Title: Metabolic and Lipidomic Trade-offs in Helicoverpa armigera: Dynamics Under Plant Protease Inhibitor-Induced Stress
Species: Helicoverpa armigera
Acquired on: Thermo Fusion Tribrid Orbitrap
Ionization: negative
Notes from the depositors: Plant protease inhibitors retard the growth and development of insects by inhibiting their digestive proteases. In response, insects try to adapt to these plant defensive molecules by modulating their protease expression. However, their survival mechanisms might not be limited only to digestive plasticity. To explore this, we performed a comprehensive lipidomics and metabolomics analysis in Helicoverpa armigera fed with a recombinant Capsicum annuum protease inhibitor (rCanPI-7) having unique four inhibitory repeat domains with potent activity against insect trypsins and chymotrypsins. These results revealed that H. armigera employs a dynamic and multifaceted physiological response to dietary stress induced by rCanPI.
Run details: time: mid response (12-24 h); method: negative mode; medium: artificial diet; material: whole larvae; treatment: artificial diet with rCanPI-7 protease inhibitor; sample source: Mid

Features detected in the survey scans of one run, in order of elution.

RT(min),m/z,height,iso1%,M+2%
4.09,631.3317,2.1e4,-,-
4.09,707.4384,2.0e4,44,-
4.09,906.2844,1.8e4,33,-
4.09,553.3155,1.7e4,33,-
4.09,607.3050,1.5e4,-,-
4.09,760.2808,1.0e4,-,-
4.12,771.3132,1.5e4,-,-
4.12,356.2808,1.3e4,-,-
4.12,692.2935,1.1e4,-,-
4.15,675.4126,2.1e4,53,-
4.15,696.1861,1.5e4,54,-
4.15,371.3168,1.4e4,-,-
4.15,755.5124,1.3e4,-,-
4.15,751.2482,1.0e4,-,-
4.15,547.2749,9.7e3,-,-
4.18,838.2969,2.1e4,44,-
4.18,818.2321,1.8e4,30,-
4.18,721.4183,1.6e4,-,-
4.18,327.2906,1.1e4,-,-
4.18,974.2713,9.6e3,-,-
4.21,583.3430,2.4e4,39,-
4.21,886.2196,1.4e4,-,-
4.24,672.2289,1.1e4,-,-
4.24,323.2593,9.5e3,-,-
4.27,466.2941,4.7e4,28,-
4.27,492.3098,1.7e4,-,-
4.27,580.3624,1.6e4,-,-
4.27,553.2708,1.0e4,-,-
4.30,669.4016,3.7e4,52,-
4.30,596.3348,2.1e4,29,-
4.30,304.9141,1.3e4,-,-
4.30,454.2034,9.8e3,-,-
4.33,462.2993,6.3e4,22,-
4.33,498.1928,5.6e4,29,-
4.33,452.1874,3.7e4,-,-
4.33,312.2545,3.6e4,16,-
4.33,541.2050,2.5e4,-,-
4.33,543.2021,1.3e4,40,-
4.36,576.8644,2.0e4,-,-
4.36,488.1638,1.1e4,-,-
4.39,436.1924,3.0e4,22,-
4.39,595.3199,1.4e4,-,-
4.39,326.9036,1.4e4,-,-
4.42,453.1959,3.0e4,-,-
4.42,440.8892,1.8e4,-,-
4.42,566.1799,1.2e4,-,-
4.42,283.2280,1.1e4,-,-
4.42,839.5599,1.0e4,-,-
4.42,384.8845,1.0e4,-,-
4.45,301.2174,2.9e4,24,-
4.45,464.3148,2.3e4,-,-
4.45,780.8267,1.0e4,-,-
4.48,471.3481,4.7e4,35,-
4.48,268.7792,1.2e4,-,-
4.51,725.4278,4.2e4,52,-
4.51,410.2735,3.0e4,22,-
4.51,854.8309,1.6e4,-,-
4.51,712.8394,1.4e4,-,-
4.51,668.8417,1.1e4,-,-
4.54,508.8766,2.0e4,-,-
4.54,776.8150,1.3e4,-,-
4.54,382.2965,1.2e4,-,-
4.54,621.4015,1.2e4,-,-
4.54,270.7791,1.1e4,-,-
4.57,666.8422,2.5e4,-,-
4.57,644.8520,2.1e4,-,-
4.60,763.4200,6.0e4,43,32
4.60,598.8545,2.6e4,-,-
4.60,362.7145,2.3e4,-,-
4.60,390.3014,1.9e4,-,-
4.60,489.3073,1.5e4,-,-
4.63,887.4260,2.3e4,50,18
4.63,533.3269,2.0e4,-,-
4.63,841.4363,1.6e4,56,-
4.63,384.8625,1.0e4,-,-
4.65,603.3182,3.4e4,48,-
4.65,790.4394,1.4e4,67,-
4.65,444.3123,1.2e4,-,-
4.65,593.2892,9.6e3,-,-
4.68,422.1405,7.4e4,20,-
4.68,378.1512,2.6e4,-,-
4.68,651.3909,1.7e4,43,-
4.68,654.3605,1.2e4,-,-
4.68,447.3076,1.1e4,-,-
4.68,372.9016,9.8e3,-,-
4.68,403.1458,9.7e3,-,-
4.71,377.1427,9.8e4,12,-
4.71,277.2174,8.8e4,20,-
4.71,462.8792,2.7e4,-,-
4.71,300.9023,1.3e4,-,-
4.71,419.2291,1.0e4,-,-
4.71,452.8506,1.0e4,-,-
4.71,393.1377,9.8e3,-,-
4.74,338.2703,8.6e4,20,-
4.74,406.1455,2.5e4,29,-
4.74,360.7148,2.2e4,-,-
4.74,334.2521,2.2e4,-,-
4.74,717.5069,1.6e4,46,-
4.74,539.3707,1.2e4,-,-
4.74,406.2579,1.1e4,-,-
4.74,609.4014,1.0e4,-,-
4.77,611.2999,6.6e4,38,33
4.77,858.5515,3.0e4,56,-
4.77,638.3191,2.6e4,-,-
4.77,689.3164,2.5e4,47,-
4.77,874.5461,1.5e4,51,-
4.77,344.2807,1.3e4,-,-
4.77,735.3064,1.1e4,-,-
4.80,340.2858,1.3e4,-,-
4.83,704.3368,6.7e4,-,-
4.83,854.5203,1.6e4,42,-
4.83,558.3341,1.1e4,-,-
4.83,694.3094,1.1e4,-,-
4.83,841.3166,9.7e3,-,-
4.86,636.3504,9.3e4,30,-
4.86,772.3253,3.8e4,33,-
4.86,475.1906,2.1e4,-,-
4.86,626.3217,1.0e4,-,-
4.89,723.4098,5.1e4,50,-
4.89,837.4031,3.6e4,40,-
4.89,759.3868,3.2e4,52,39
4.89,745.4543,3.0e4,48,-
4.89,856.5359,2.6e4,51,-
4.89,701.4645,2.6e4,-,-
4.89,739.4551,2.2e4,53,-
4.89,326.2704,2.0e4,-,-
4.89,543.1782,1.6e4,-,-
4.89,677.4047,1.4e4,-,-
4.95,719.5227,3.5e4,47,-
4.95,407.2030,2.7e4,-,-
4.95,714.4055,1.9e4,41,-
4.95,752.4397,1.1e4,-,-
4.95,484.9547,1.1e4,-,-
4.95,768.4833,9.7e3,-,-
4.98,339.2154,6.9e4,19,-
4.98,949.6056,4.4e4,51,23
4.98,763.2042,2.7e4,35,-
4.98,813.4113,2.6e4,34,-
4.98,702.3942,1.4e4,-,-
4.98,754.3398,1.4e4,58,-
4.98,611.1659,1.3e4,-,-
4.98,798.4450,1.2e4,-,-
4.98,735.3489,1.2e4,-,-
4.98,793.2803,1.1e4,-,-
4.98,673.3206,1.1e4,-,-
4.98,346.1009,1.1e4,-,-
4.98,1141.7125,1.0e4,74,-
4.98,679.1535,9.8e3,-,-
5.01,671.2686,5.7e4,31,21
5.01,653.4281,5.2e4,41,-
5.01,698.2880,5.2e4,39,-
5.01,328.1351,4.9e4,-,-
5.01,623.4542,3.7e4,42,-
5.01,559.3431,3.5e4,40,-
5.01,471.2427,3.3e4,-,-
5.01,927.6579,3.0e4,66,22
5.01,795.4367,2.8e4,54,-
5.01,725.4400,2.4e4,-,-
5.01,779.4512,2.3e4,61,-
5.01,328.1268,2.1e4,-,-
5.01,726.4436,1.8e4,-,-
5.01,549.3139,1.5e4,-,-
5.01,299.2230,1.5e4,-,-
5.01,390.8808,1.0e4,-,-
5.01,434.3047,1.0e4,-,-
5.01,604.3446,9.8e3,-,-
5.01,479.3106,9.8e3,-,-
5.04,472.3648,8.9e4,34,-
5.04,439.2835,5.9e4,28,32
5.04,361.1635,3.9e4,19,-
5.04,538.3336,3.3e4,39,-
5.04,343.1220,2.5e4,-,-
5.04,540.3523,2.2e4,-,-
5.04,325.1326,1.9e4,-,-
5.04,643.3992,1.5e4,-,-
5.04,691.3515,1.4e4,-,-
5.04,608.3399,1.4e4,-,-
5.04,883.6316,1.3e4,-,-
5.04,509.3310,1.2e4,-,-
5.04,788.5099,1.1e4,-,-
5.04,563.2898,1.1e4,-,-
5.04,963.4262,1.1e4,-,-
5.04,466.3024,1.0e4,-,-
5.04,461.3122,1.0e4,-,-
5.04,775.3064,1.0e4,-,-
5.04,541.2054,9.7e3,-,-
5.07,835.4651,5.5e4,51,-
5.07,283.2644,3.7e4,20,-
5.07,353.1302,2.2e4,-,-
5.07,327.2906,1.8e4,-,-
5.07,452.8720,1.2e4,-,-
5.07,676.3275,1.1e4,-,-
5.07,553.2708,1.1e4,-,-
5.07,482.9575,1.0e4,-,-
5.10,372.1247,7.0e4,-,-
5.10,594.3783,5.3e4,30,-
5.10,446.2892,1.7e4,-,-
5.10,833.4491,1.7e4,55,-
5.10,481.2998,1.5e4,-,-
5.13,370.2964,5.5e4,18,-
5.13,360.2676,3.9e4,-,-
5.13,396.8911,2.9e4,-,-
5.13,530.8668,2.8e4,-,-
5.13,436.8772,2.5e4,-,-
5.13,498.9158,1.8e4,65,-
5.13,227.2017,1.2e4,-,-
5.13,362.2647,1.2e4,-,-
5.16,819.4699,6.5e4,53,17
5.16,532.8662,1.9e4,-,-
5.19,356.1298,3.3e4,-,-
5.22,548.2974,8.3e4,23,-
5.22,616.2848,5.5e4,31,-
5.22,684.2726,4.2e4,23,-
5.22,752.2600,2.9e4,31,-
5.22,637.4329,2.4e4,-,-
5.22,820.2476,2.0e4,-,-
5.22,888.2348,1.6e4,-,-
5.22,817.4540,1.3e4,49,-
5.22,538.2685,1.1e4,-,-
5.22,694.3088,1.1e4,-,-
5.22,349.2420,1.0e4,-,-
5.22,375.2673,1.0e4,-,-
5.22,956.2222,9.7e3,-,-
5.25,636.3499,9.1e4,31,-
5.25,704.3372,6.3e4,35,-
5.25,772.3249,3.9e4,43,-
5.25,840.3125,2.9e4,36,-
5.25,640.3709,2.8e4,51,-
5.25,352.2858,2.6e4,-,-
5.25,976.2872,1.9e4,37,-
5.25,737.3585,1.3e4,-,-
5.25,558.3336,1.3e4,-,-
5.25,626.3211,1.2e4,-,-
5.25,762.2960,9.5e3,-,-
5.28,613.3517,9.4e4,36,31
5.28,691.3690,3.5e4,45,-
5.28,759.3553,1.2e4,-,-
5.28,438.8742,9.7e3,-,-
5.28,521.3401,9.6e3,-,-
5.31,908.2998,2.0e4,41,-
5.31,494.2890,1.0e4,-,-
5.34,365.2464,5.3e4,20,34
5.34,365.2310,2.6e4,-,-
5.34,412.1923,2.0e4,-,-
5.34,474.1925,1.5e4,-,-
5.34,501.2061,1.0e4,-,-
5.36,667.2653,7.0e4,39,-
5.36,653.3460,2.5e4,-,-
5.36,277.1225,1.9e4,-,-
5.36,624.3695,1.9e4,-,-
5.36,629.3846,1.5e4,-,-
5.36,428.1872,1.4e4,-,-
5.36,364.8778,1.2e4,-,-
5.36,433.2183,1.2e4,-,-
5.36,697.3413,1.2e4,-,-
5.36,679.3674,1.0e4,-,-
5.36,542.1800,9.4e3,-,-
5.42,506.3253,4.1e4,32,-
5.42,572.8523,2.8e4,-,-
5.42,508.3410,2.7e4,29,-
5.42,434.8624,1.2e4,-,-
5.45,523.2737,5.1e4,35,-
5.45,504.8648,3.1e4,-,-
5.45,662.8294,1.3e4,-,-
5.45,398.1403,1.3e4,-,-
5.45,296.8903,1.2e4,-,-
5.45,570.8371,1.2e4,-,-
5.48,400.0858,7.9e4,23,35
5.48,368.8897,2.5e4,-,-
5.48,640.8399,2.3e4,-,-
5.48,568.8408,1.9e4,-,-
5.48,701.3415,1.4e4,-,-
5.48,502.8499,1.2e4,-,-
5.48,265.9508,1.1e4,-,-
5.48,486.3073,1.1e4,-,-
5.48,360.9743,9.6e3,-,-
5.51,409.2961,4.2e4,28,-
5.51,500.8530,2.0e4,-,-
5.51,605.8884,1.5e4,-,-
5.51,298.8873,1.1e4,-,-
5.51,506.8614,1.0e4,-,-
5.51,703.4072,9.8e3,-,-
5.51,772.8031,9.8e3,-,-
5.51,428.9617,9.6e3,-,-
5.54,353.1426,2.4e4,-,-
5.54,636.8285,1.6e4,-,-
5.54,515.8971,1.6e4,-,-
5.54,716.8411,1.5e4,-,-
5.54,467.2653,1.5e4,-,-
5.54,600.8535,1.5e4,-,-
5.54,657.4012,1.3e4,57,-
5.54,579.8726,9.7e3,-,-
5.57,782.8317,2.6e4,-,-
5.57,587.3227,2.0e4,34,-
5.57,464.8786,1.9e4,-,-
5.57,537.9008,1.8e4,-,-
5.57,634.8910,1.4e4,-,-
5.57,743.4382,1.4e4,-,-
5.57,531.2765,1.2e4,-,-
5.57,496.9493,1.1e4,-,-
5.57,564.9370,9.5e3,-,-
5.60,718.8561,5.7e4,13,-
5.60,646.8570,5.4e4,-,-
5.60,714.8444,4.1e4,-,-
5.60,429.1952,4.0e4,20,-
5.60,786.8435,3.4e4,-,-
5.60,672.8596,2.9e4,-,-
5.60,860.8478,2.3e4,-,-
5.60,854.8308,2.1e4,-,-
5.60,469.9131,2.0e4,-,-
5.60,566.9033,1.6e4,-,-
5.60,704.8156,1.3e4,-,-
5.60,445.1900,1.2e4,-,-
5.60,667.5330,9.8e3,-,-
5.63,724.8730,8.0e4,16,-
5.63,512.3595,2.7e4,-,-
5.63,740.8468,2.6e4,-,-
5.63,253.2173,2.3e4,-,-
5.63,734.8298,1.5e4,-,-
5.63,221.1545,1.2e4,-,-
5.63,802.8173,1.2e4,-,-
5.63,353.3062,1.1e4,-,-
5.63,758.7683,1.1e4,-,-
5.63,502.3309,9.6e3,-,-
5.66,650.8688,8.3e4,14,-
5.66,792.8605,4.2e4,18,-
5.66,260.8737,3.6e4,-,-
5.66,495.3153,3.1e4,-,-
5.66,648.8535,1.7e4,-,-
5.66,455.1966,1.1e4,-,-
5.66,616.8460,1.1e4,-,-
5.69,500.2081,4.0e4,26,-
5.69,587.2999,2.3e4,-,-
5.69,708.8272,1.8e4,-,-
5.69,568.1957,1.7e4,-,-
5.69,850.8192,1.5e4,-,-
5.69,808.8344,1.5e4,-,-
5.69,665.3171,1.1e4,-,-
5.69,490.1792,1.1e4,-,-
5.69,928.8355,1.1e4,-,-
5.69,730.8168,1.0e4,-,-
5.72,649.3339,5.7e4,39,-
5.72,853.2963,2.5e4,-,-
5.72,690.7809,1.3e4,-,-
5.72,989.2708,1.3e4,-,-
5.72,528.2920,1.0e4,-,-
5.75,717.3214,3.6e4,37,-
5.75,785.3090,2.8e4,44,-
5.75,921.2840,1.5e4,-,-
5.75,639.3052,9.9e3,-,-
5.81,455.2112,3.6e4,-,-
5.81,454.2030,3.0e4,-,-
5.81,689.3340,2.2e4,44,-
5.81,443.2241,1.3e4,-,-
5.81,681.1412,1.1e4,-,-
5.81,453.2530,1.0e4,-,-
5.81,351.2541,1.0e4,-,-
5.81,854.2997,1.0e4,-,-
5.84,721.5381,6.9e4,56,15
5.84,347.2204,6.2e4,19,-
5.84,242.9436,5.7e4,-,-
5.84,395.1531,5.2e4,15,-
5.84,609.5104,4.9e4,45,-
5.84,394.8910,3.7e4,-,-
5.84,497.2582,3.6e4,33,-
5.84,377.1640,3.1e4,-,-
5.84,460.3047,2.6e4,-,-
5.84,453.1128,2.6e4,-,-
5.84,456.1140,2.6e4,-,-
5.84,715.3704,2.3e4,40,-
5.84,322.9045,2.1e4,-,-
5.84,430.9284,2.1e4,-,-
5.84,485.2584,2.1e4,-,-
5.84,523.3643,2.0e4,40,-
5.84,412.2892,1.9e4,-,-
5.84,428.2938,1.7e4,-,-
5.84,507.8759,1.6e4,-,-
5.84,581.4553,1.5e4,-,-
5.84,398.8866,1.4e4,-,-
5.84,447.9095,1.4e4,-,-
5.84,707.3444,1.3e4,-,-
5.84,625.4693,1.3e4,-,-
5.84,311.2017,1.2e4,-,-
5.84,755.1457,1.2e4,-,-
5.84,749.1286,1.2e4,-,-
5.84,479.2688,1.1e4,-,-
5.84,414.1272,1.1e4,-,-
5.84,847.3831,1.1e4,-,-
5.84,750.4753,9.7e3,-,-
5.84,817.1160,9.7e3,-,-
5.84,518.9156,9.5e3,-,-
5.84,470.1611,9.4e3,-,-
5.87,325.2385,8.4e4,20,-
5.87,265.1480,7.8e4,10,-
5.87,536.8844,6.9e4,-,-
5.87,387.1145,6.2e4,16,-
5.87,457.1130,6.0e4,-,-
5.87,400.9093,5.3e4,-,-
5.87,466.1666,4.9e4,27,-
5.87,607.4594,4.9e4,-,-
